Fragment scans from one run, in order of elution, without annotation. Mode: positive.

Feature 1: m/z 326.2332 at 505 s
(229.155,100)
(215.139,23)
(230.159,15)
(98.061,5)
(183.149,5)
(213.126,4)
(195.113,4)
(152.107,3)
(126.054,3)
(129.102,2)
(179.046,2)

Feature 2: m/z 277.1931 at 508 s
(211.144,100)
(183.149,77)
(244.128,43)
(169.134,36)
(227.104,35)
(130.052,34)
(136.075,27)
(138.055,25)
(147.086,21)
(197.128,19)
(264.208,15)
(144.066,14)
(184.149,13)
(212.148,13)
(115.085,10)
(231.114,8)
(188.070,7)
(203.122,7)
(171.074,6)
(126.054,6)
(249.124,6)
(130.090,6)
(98.061,5)
(143.116,5)
(245.129,5)
(167.152,5)
(120.080,5)
(260.040,5)
(215.130,5)
(186.092,5)
(198.130,5)
(259.110,5)
(131.054,5)
(158.063,4)
(133.060,4)
(151.126,4)

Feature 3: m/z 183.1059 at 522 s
(115.052,100)
(142.068,72)
(155.071,31)
(148.962,27)
(116.059,27)
(125.070,26)
(124.058,24)
(113.970,23)
(136.079,22)
(169.074,21)
(130.073,18)
(154.063,17)
(156.072,17)
(137.059,16)
(97.029,15)
(168.070,15)
(146.990,14)
(149.044,14)

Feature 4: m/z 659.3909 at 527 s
(344.182,100)
(227.102,41)
(169.097,20)
(199.107,19)
(141.102,18)
(229.118,15)
(345.183,13)
(491.253,12)
(217.133,10)
(316.164,8)
(120.080,8)
(247.131,8)
(245.126,6)
(326.170,6)
(298.153,5)
(155.081,4)
(228.108,4)
(588.306,4)
(200.107,3)
(542.268,3)
(374.173,3)
(170.100,3)
(413.216,2)
(183.149,2)
(492.247,2)
(183.115,2)
(317.168,2)
(136.077,2)

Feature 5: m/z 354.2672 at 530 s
(167.155,100)
(195.149,64)
(98.098,58)
(223.146,42)
(168.156,17)
(120.082,15)
(257.184,12)
(196.157,10)
(227.141,7)
(224.152,6)
(144.103,6)
(98.071,6)
(127.130,5)
(106.067,5)
(244.091,5)
(231.107,5)
(193.141,5)
(180.118,5)
(110.056,5)
(116.105,5)
(208.138,5)
(204.131,5)
(209.094,5)
(201.137,4)
(257.003,4)
(121.067,4)
(180.137,4)
(118.076,4)
(162.088,4)
(186.025,4)
(142.075,4)
(211.181,4)
(136.066,4)
(151.090,4)
(225.078,4)
(339.133,4)

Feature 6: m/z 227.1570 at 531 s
(181.097,100)
(125.072,85)
(153.139,54)
(181.135,41)
(114.054,38)
(124.112,27)
(153.103,26)
(199.144,17)
(114.093,17)
(170.070,16)
(126.128,15)
(136.114,15)
(111.092,14)
(154.140,9)
(209.129,8)
(163.126,7)
(115.094,6)
(166.125,6)
(119.051,5)
(143.081,4)
(183.141,4)
(182.102,4)
(191.112,4)
(136.079,3)
(96.044,3)
(153.062,3)
(109.069,3)
(126.070,3)
(210.110,3)
(163.061,3)
(138.063,3)
(123.059,3)
(126.057,3)
(97.044,3)
(112.052,3)
(123.926,3)

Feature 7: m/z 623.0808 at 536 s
(540.006,100)
(477.990,41)
(558.015,32)
(393.970,22)
(475.994,19)
(455.985,19)
(415.972,14)
(331.954,13)
(413.979,13)
(541.007,12)
(289.943,8)
(351.961,8)
(373.967,7)
(287.948,7)
(457.981,6)
(333.951,5)
(291.940,4)
(269.938,4)
(183.149,4)

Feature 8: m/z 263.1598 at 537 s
(136.076,100)
(190.122,60)
(120.080,34)
(107.051,21)
(119.049,15)
(235.142,14)
(135.069,13)
(191.126,12)
(170.067,12)
(148.082,10)
(115.055,10)
(153.073,9)
(154.078,8)
(170.094,8)
(147.068,8)
(108.059,7)
(145.102,7)
(121.083,7)
(133.068,7)
(114.040,7)
(189.104,7)
(196.092,6)
(236.150,6)
(113.032,6)
(173.094,6)
(134.057,6)
(137.077,6)
(112.076,6)
(174.099,6)
(160.075,5)
(109.022,5)
(132.083,5)
(161.101,5)
(111.056,5)
(182.164,5)
(164.071,5)

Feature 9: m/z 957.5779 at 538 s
(314.171,100)
(434.204,25)
(644.341,23)
(315.175,16)
(226.119,15)
(531.257,13)
(616.345,11)
(436.256,9)
(524.308,9)
(406.209,8)
(217.118,7)
(645.342,7)
(435.206,6)
(323.171,6)
(408.261,4)
(532.260,3)
(617.351,3)
(183.148,3)
(437.261,3)
(316.176,2)
(741.386,2)
(525.310,2)
(198.122,2)

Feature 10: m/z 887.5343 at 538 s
(480.283,100)
(365.219,66)
(337.223,56)
(481.287,34)
(772.405,24)
(233.126,20)
(261.123,19)
(211.147,16)
(183.150,15)
(773.409,14)
(627.351,13)
(366.223,12)
(252.132,11)
(408.194,11)
(744.413,11)
(338.224,10)
(245.128,9)
(628.344,8)
(120.081,8)
(512.280,8)
(505.246,8)
(562.268,8)
(155.081,7)
(513.296,6)
(484.288,6)
(326.213,6)
(724.399,5)
(262.126,5)
(268.166,5)
(215.136,5)
(244.129,5)
(339.224,5)
(217.135,5)
(390.184,5)
(477.260,5)
(229.157,4)

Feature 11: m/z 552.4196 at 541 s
(229.155,100)
(211.145,44)
(183.148,44)
(230.159,20)
(277.156,17)
(213.088,11)
(230.112,10)
(244.129,9)
(324.226,8)
(306.217,8)
(136.075,7)
(249.158,6)
(326.211,6)
(209.095,5)
(231.117,5)
(184.153,5)
(212.150,5)
(226.122,4)
(439.289,4)
(461.203,4)
(342.232,4)
(126.050,4)
(250.165,3)
(325.226,3)
(166.055,3)
(340.157,3)
(293.129,3)
(227.064,3)
(181.136,3)
(179.046,3)
(421.278,3)
(120.078,3)
(443.211,3)
(377.178,3)
(134.067,3)
(254.079,3)

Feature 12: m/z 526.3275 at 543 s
(169.133,100)
(197.129,33)
(314.206,31)
(310.141,28)
(292.131,24)
(381.212,16)
(314.110,13)
(217.157,9)
(170.134,9)
(152.056,9)
(266.115,8)
(409.209,8)
(296.101,6)
(213.086,5)
(195.076,5)
(198.132,5)
(311.143,5)
(226.121,5)
(282.146,4)
(187.107,4)
(244.127,4)
(167.081,4)
(315.212,4)
(181.099,4)
(264.133,4)
(227.104,3)
(238.116,3)
(297.095,3)
(185.092,3)
(267.119,3)
(337.190,3)
(185.054,3)
(140.071,3)
(155.080,3)
(413.182,3)
(265.141,3)

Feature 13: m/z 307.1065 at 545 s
(152.056,100)
(136.061,92)
(204.041,32)
(184.008,22)
(153.044,18)
(241.108,17)
(120.043,12)
(124.085,11)
(135.029,9)
(186.036,9)
(136.038,9)
(211.147,5)
(123.081,5)
(200.081,4)
(242.107,4)
(142.084,4)
(137.053,4)
(148.053,4)
(213.104,4)
(110.039,3)
(98.031,3)
(165.053,3)
(112.073,3)
(125.086,3)
(243.101,3)
(279.124,3)
(118.105,3)
(130.061,3)
(277.078,3)
(144.099,3)
(214.101,3)
(185.009,3)
(202.056,3)
(251.099,2)
(256.974,2)
(244.093,2)

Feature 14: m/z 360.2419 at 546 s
(201.123,100)
(155.118,18)
(202.127,13)
(184.098,13)
(183.112,12)
(229.120,7)
(244.131,5)
(138.094,4)
(142.084,4)
(150.075,4)
(132.105,3)
(233.132,3)
(129.106,3)
(116.036,3)
(225.123,3)
(202.100,2)
(213.085,2)
(108.049,2)
(196.121,2)
(156.105,2)
(289.124,2)

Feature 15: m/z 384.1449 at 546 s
(252.073,100)
(162.077,21)
(234.062,17)
(192.052,12)
(253.077,11)
(188.057,11)
(136.062,8)
(206.069,8)
(211.145,5)
(224.199,2)
(163.078,2)

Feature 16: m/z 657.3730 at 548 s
(556.272,100)
(595.322,51)
(362.171,46)
(183.154,29)
(557.279,27)
(211.143,26)
(459.216,23)
(197.128,22)
(639.305,22)
(613.308,22)
(155.081,20)
(120.079,19)
(336.151,18)
(596.327,18)
(510.257,17)
(245.128,17)
(181.096,16)
(398.203,16)
(427.254,15)
(413.245,15)
(155.120,14)
(209.101,13)
(312.167,13)
(449.251,13)
(325.157,13)
(366.161,13)
(437.210,12)
(230.074,12)
(469.204,11)
(371.140,11)
(113.072,11)
(225.127,11)
(197.088,10)
(212.107,10)
(298.137,10)
(614.288,10)

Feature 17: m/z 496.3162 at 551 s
(266.114,100)
(351.203,99)
(183.149,98)
(183.077,20)
(238.119,16)
(352.206,15)
(267.115,13)
(184.154,10)
(379.195,8)
(211.144,7)
(169.060,6)
(240.170,5)
(253.115,4)
(155.082,4)
(231.171,4)
(328.224,4)
(353.205,4)
(283.140,4)
(141.063,3)
(185.157,3)
(257.106,2)
(380.201,2)

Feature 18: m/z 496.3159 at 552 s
(183.150,100)
(266.114,97)
(351.204,79)
(183.076,22)
(352.206,16)
(238.120,15)
(267.117,12)
(379.197,10)
(184.150,10)
(169.060,8)
(328.216,6)
(211.145,6)
(253.114,5)
(113.072,4)
(283.139,3)
(115.087,3)
(120.084,3)
(268.110,3)
(240.175,3)
(231.171,3)
(353.206,3)
(329.220,3)
(127.090,3)
(229.157,2)
(136.074,2)
(155.081,2)
(212.151,2)

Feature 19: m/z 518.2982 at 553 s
(419.187,100)
(306.107,66)
(420.194,24)
(405.166,19)
(245.132,17)
(373.188,14)
(211.148,9)
(229.152,9)
(311.138,9)
(201.125,8)
(307.104,8)
(213.083,8)
(263.135,7)
(288.085,7)
(263.074,7)
(273.141,7)
(367.204,6)
(418.195,6)
(516.251,6)
(184.094,6)
(277.126,6)
(197.125,6)
(155.075,5)
(340.197,5)
(130.068,5)
(181.065,5)
(120.086,5)
(257.144,5)
(259.124,5)
(233.095,5)
(360.191,5)
(260.107,5)
(130.089,5)
(247.111,5)
(354.167,5)
(332.122,5)

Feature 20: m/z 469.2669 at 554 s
(181.097,100)
(197.129,73)
(209.091,51)
(243.134,39)
(338.134,16)
(132.100,15)
(102.055,14)
(129.067,8)
(182.103,7)
(198.132,7)
(210.096,6)
(215.141,4)
(339.136,4)
(467.204,4)
(127.086,4)
(136.075,4)
(199.129,4)
(245.116,3)
(244.135,3)
(171.074,3)
(466.202,3)
(227.109,3)
(214.086,3)
(228.102,2)
(181.059,2)
(175.117,2)
(166.084,2)
(195.081,2)
(208.082,2)
(219.129,2)
(181.131,2)
(196.168,2)
(151.073,2)
(155.077,2)
(189.098,2)
(237.080,2)

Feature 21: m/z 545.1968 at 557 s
(531.222,100)
(469.218,95)
(515.094,41)
(470.222,39)
(513.208,38)
(532.218,35)
(485.213,30)
(445.087,22)
(415.080,21)
(270.087,20)
(485.084,16)
(516.095,16)
(487.233,16)
(337.050,13)
(367.060,12)
(497.090,11)
(533.224,10)
(342.112,10)
(427.080,9)
(486.216,9)
(424.191,9)
(397.067,8)
(514.212,8)
(455.069,7)
(451.068,7)
(385.061,7)
(366.050,7)
(301.069,7)
(284.110,7)
(416.083,7)
(309.042,6)
(513.095,6)
(285.014,6)
(315.012,6)
(379.058,6)
(146.062,6)

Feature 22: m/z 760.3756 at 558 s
(203.103,100)
(213.087,67)
(284.126,47)
(487.179,35)
(486.229,17)
(558.220,16)
(488.184,12)
(204.107,12)
(285.130,10)
(274.144,9)
(256.131,8)
(214.093,8)
(279.089,7)
(247.111,7)
(185.098,6)
(348.082,6)
(372.165,6)
(238.117,5)
(468.219,5)
(213.013,5)
(559.232,5)
(259.109,4)
(183.109,4)
(470.224,4)
(530.229,4)
(757.390,4)
(167.082,4)
(245.084,3)
(518.268,3)
(758.356,3)
(263.135,3)
(399.147,3)
(489.193,3)
(349.067,3)
(757.273,3)
(186.094,3)

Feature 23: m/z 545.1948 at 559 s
(301.074,100)
(469.221,82)
(531.219,70)
(515.095,32)
(532.223,21)
(470.223,19)
(513.210,18)
(485.210,15)
(265.123,14)
(445.095,13)
(302.078,11)
(516.099,11)
(415.078,11)
(487.231,10)
(485.084,9)
(270.089,9)
(337.049,7)
(349.048,6)
(497.093,6)
(287.089,6)
(517.105,6)
(486.208,6)
(342.111,5)
(514.215,5)
(315.019,5)
(367.055,5)
(471.060,5)
(385.066,4)
(471.222,4)
(513.107,4)
(397.073,4)
(259.095,4)
(412.053,4)
(226.020,4)
(135.079,4)
(294.042,4)

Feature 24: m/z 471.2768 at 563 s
(229.154,100)
(167.080,27)
(197.128,14)
(211.108,9)
(230.161,8)
(183.153,7)
(197.092,7)
(148.061,7)
(215.086,4)
(326.174,4)
(245.124,4)
(249.111,4)
(129.100,4)
(139.083,4)
(231.161,3)
(227.099,3)
(181.094,3)
(141.109,3)
(130.064,3)
(130.051,3)
(170.095,3)
(132.103,3)
(136.058,3)
(245.039,3)
(189.048,3)
(327.167,3)
(129.064,3)
(216.094,2)
(428.133,2)
(198.131,2)
(244.136,2)
(135.029,2)
(177.103,2)
(198.087,2)
(226.011,2)
(250.155,2)

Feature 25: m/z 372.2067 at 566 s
(197.130,100)
(148.061,38)
(102.055,16)
(198.133,13)
(130.051,12)
(152.112,10)
(167.083,10)
(188.071,8)
(199.138,8)
(141.064,7)
(110.026,7)
(136.058,6)
(225.123,6)
(234.996,6)
(149.061,6)
(216.983,6)
(124.075,5)
(129.069,5)
(153.087,5)
(131.029,5)
(128.068,5)
(112.080,5)
(156.116,5)
(257.108,4)
(109.067,4)
(146.059,4)
(120.079,4)
(194.070,4)
(166.085,4)
(180.037,4)
(202.124,4)
(350.999,4)
(355.796,4)
(229.098,4)
(291.944,4)
(131.051,4)

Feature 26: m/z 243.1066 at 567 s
(172.087,100)
(216.077,93)
(198.066,83)
(145.077,25)
(170.071,23)
(173.091,14)
(200.084,14)
(217.080,13)
(199.071,10)
(198.103,8)
(130.066,5)
(136.062,5)
(190.098,5)
(171.071,4)
(157.070,4)
(118.069,4)
(197.084,4)
(154.076,3)
(199.100,3)
(197.131,3)
(218.088,3)
(169.133,2)
(120.081,2)
(226.063,2)
(131.067,2)

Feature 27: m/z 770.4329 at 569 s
(344.182,100)
(348.074,68)
(245.115,58)
(227.104,49)
(217.133,45)
(199.106,34)
(280.125,33)
(136.064,32)
(349.079,16)
(229.115,15)
(399.203,15)
(326.175,14)
(471.217,13)
(427.197,12)
(379.198,12)
(337.221,11)
(247.129,10)
(282.143,10)
(588.302,10)
(345.188,10)
(286.138,9)
(228.108,9)
(491.256,9)
(654.298,9)
(472.227,8)
(380.212,7)
(197.125,7)
(254.115,7)
(412.150,7)
(169.137,7)
(229.152,7)
(230.120,7)
(455.223,7)
(401.199,7)
(360.117,6)
(302.133,6)

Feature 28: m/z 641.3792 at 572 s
(183.149,100)
(229.154,68)
(286.176,56)
(120.081,45)
(330.217,37)
(211.145,26)
(266.114,24)
(453.212,23)
(425.221,22)
(433.244,22)
(245.130,21)
(538.303,20)
(217.136,18)
(385.185,14)
(209.090,12)
(184.151,11)
(287.177,11)
(348.075,11)
(312.157,10)
(539.311,10)
(566.293,10)
(454.217,9)
(181.099,9)
(328.160,9)
(136.064,8)
(189.121,8)
(230.160,8)
(331.224,8)
(244.132,7)
(356.153,7)
(341.185,5)
(121.085,5)
(330.167,5)
(426.227,5)
(246.129,4)
(413.190,4)

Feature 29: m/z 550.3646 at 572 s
(229.155,100)
(326.208,86)
(183.149,63)
(322.177,50)
(116.071,32)
(197.128,31)
(239.140,28)
(211.141,27)
(327.209,21)
(323.182,20)
(217.123,11)
(336.093,11)
(137.061,9)
(253.089,9)
(328.217,9)
(348.066,9)
(242.990,8)
(136.061,8)
(306.107,8)
(294.177,7)
(209.093,7)
(229.089,7)
(114.096,7)
(230.150,7)
(148.061,7)
(341.665,7)
(115.015,7)
(189.064,6)
(319.075,6)
(324.196,6)
(495.379,6)
(407.264,6)
(183.100,6)
(505.234,6)
(152.101,6)
(265.086,6)

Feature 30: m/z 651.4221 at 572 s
(427.255,100)
(322.178,21)
(330.203,16)
(280.205,15)
(348.065,14)
(428.258,13)
(211.145,12)
(183.150,9)
(308.194,8)
(195.110,6)
(212.154,5)
(197.126,5)
(419.232,5)
(233.152,5)
(136.060,5)
(281.201,4)
(649.295,4)
(409.247,4)
(234.998,4)
(126.054,4)
(326.205,4)
(184.158,4)
(429.256,3)
(323.176,3)
(633.364,3)
(393.184,3)
(411.243,3)
(350.071,3)
(239.133,3)
(309.197,3)
(231.061,3)
(313.211,3)
(365.260,3)
(504.333,3)
(368.995,3)
(218.114,2)

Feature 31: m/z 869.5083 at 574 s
(344.183,100)
(217.133,39)
(588.303,36)
(227.102,30)
(345.186,19)
(379.198,19)
(348.070,17)
(498.268,14)
(526.266,12)
(136.061,11)
(351.204,10)
(199.108,10)
(245.131,9)
(589.304,9)
(218.135,7)
(229.118,7)
(326.166,7)
(499.269,6)
(349.074,5)
(288.167,5)
(471.227,4)
(228.105,4)
(247.127,4)
(314.101,4)
(659.347,4)
(327.174,4)
(527.270,3)
(352.184,3)
(346.190,3)
(398.179,3)
(492.254,3)
(197.117,3)
(439.185,3)
(500.267,3)
(867.394,3)
(471.145,3)

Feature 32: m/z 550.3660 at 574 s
(183.150,100)
(229.154,78)
(136.064,58)
(348.071,50)
(322.179,47)
(326.209,37)
(211.145,20)
(116.069,20)
(323.650,12)
(212.146,12)
(239.137,11)
(321.172,11)
(181.099,11)
(226.126,11)
(295.164,11)
(313.121,10)
(280.147,10)
(320.181,10)
(234.064,10)
(407.261,10)
(155.079,9)
(185.056,9)
(548.035,9)
(105.057,9)
(402.169,9)
(129.067,9)
(279.110,8)
(245.142,8)
(197.136,8)
(169.076,8)
(202.123,8)
(241.159,8)
(122.070,8)
(288.091,8)
(300.195,8)
(225.121,7)

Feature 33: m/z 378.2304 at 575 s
(135.081,100)
(120.082,61)
(209.114,36)
(265.118,31)
(107.049,18)
(266.121,12)
(166.082,10)
(231.110,9)
(183.121,8)
(177.035,7)
(263.139,6)
(154.082,5)
(124.069,5)
(267.058,5)
(162.067,5)
(218.080,5)
(127.069,5)
(136.086,5)
(108.055,4)
(219.116,4)
(188.040,4)
(121.082,4)
(147.080,4)
(188.077,4)
(119.055,4)
(199.071,4)
(191.059,4)
(194.092,4)
(182.124,4)
(95.047,4)
(263.099,4)
(155.082,4)
(277.148,4)
(369.206,4)
(152.063,3)
(147.063,3)

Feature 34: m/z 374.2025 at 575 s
(120.080,100)
(181.096,31)
(197.127,26)
(135.080,24)
(209.118,18)
(183.114,17)
(132.101,12)
(166.085,12)
(150.061,11)
(104.054,8)
(181.064,8)
(231.115,8)
(183.064,8)
(133.033,8)
(107.050,7)
(116.071,7)
(198.137,6)
(245.186,6)
(149.062,6)
(263.140,6)
(184.123,6)
(129.065,5)
(163.989,5)
(225.136,5)
(369.982,5)
(210.092,4)
(185.168,4)
(130.091,4)
(128.074,4)
(306.237,4)
(102.053,4)
(129.103,4)
(167.095,4)
(195.152,4)
(151.080,4)
(225.114,4)

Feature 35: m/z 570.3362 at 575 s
(360.192,100)
(263.139,92)
(361.195,24)
(264.144,18)
(308.161,9)
(225.125,7)
(126.055,5)
(183.114,5)
(195.111,5)
(314.179,4)
(213.122,3)
(362.214,2)
(265.152,2)

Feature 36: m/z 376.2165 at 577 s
(120.081,100)
(183.113,71)
(166.087,29)
(155.116,8)
(184.117,8)
(231.111,6)
(167.093,6)
(181.061,5)
(131.061,5)
(181.102,5)
(149.060,5)
(121.082,4)
(185.067,4)
(138.093,4)
(197.129,4)
(229.098,4)
(132.106,4)
(266.114,4)
(223.122,4)
(180.902,4)
(265.121,4)
(288.120,3)
(145.061,3)
(139.095,3)
(107.050,3)
(306.866,3)
(133.107,3)
(158.027,3)
(232.116,3)
(150.062,3)
(199.116,3)
(132.083,3)
(167.050,3)
(264.086,3)
(270.135,3)
(144.051,3)

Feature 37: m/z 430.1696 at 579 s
(296.078,100)
(297.079,22)
(412.124,11)
(413.126,3)
(253.073,3)
(394.125,3)
(271.079,3)
(251.063,3)
(183.056,2)
(298.071,2)

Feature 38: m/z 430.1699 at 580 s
(296.078,100)
(297.082,13)
(412.124,13)
(251.059,4)
(338.090,4)
(279.053,4)
(225.072,3)
(227.173,3)
(308.085,3)
(271.083,3)
(253.075,3)
(413.129,3)
(298.082,2)
(183.059,2)

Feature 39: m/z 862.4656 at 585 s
(263.139,100)
(326.171,55)
(372.158,37)
(169.134,32)
(471.225,27)
(197.130,24)
(443.229,19)
(264.140,18)
(166.086,13)
(600.266,12)
(298.176,10)
(588.302,9)
(327.172,9)
(373.154,8)
(209.094,8)
(392.183,7)
(601.269,7)
(572.271,5)
(374.171,5)
(348.072,4)
(472.232,4)
(444.228,4)
(589.304,4)
(170.141,3)
(344.162,3)
(152.058,3)
(136.062,3)
(265.144,3)
(229.116,3)
(167.093,3)
(523.199,3)
(243.150,2)
(570.278,2)
(602.274,2)
(183.148,2)
(230.116,2)

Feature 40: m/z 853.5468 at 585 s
(413.182,100)
(183.150,97)
(385.190,87)
(623.315,78)
(595.327,61)
(266.112,50)
(510.236,49)
(441.308,46)
(136.064,32)
(736.408,31)
(624.320,27)
(348.070,22)
(324.234,21)
(482.242,18)
(596.326,18)
(231.173,16)
(414.189,15)
(184.152,15)
(386.188,15)
(211.143,14)
(442.305,11)
(296.230,11)
(511.242,11)
(230.113,11)
(238.121,10)
(350.083,9)
(158.041,9)
(737.399,9)
(683.129,8)
(483.239,8)
(325.227,7)
(349.072,7)
(356.127,7)
(370.048,7)
(364.061,7)
(299.099,7)

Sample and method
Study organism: Colostethus panamansis
Acquired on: maXis
Medium: R2A broth
Setting: ventral skin
Extract: ethyl acetate
Project: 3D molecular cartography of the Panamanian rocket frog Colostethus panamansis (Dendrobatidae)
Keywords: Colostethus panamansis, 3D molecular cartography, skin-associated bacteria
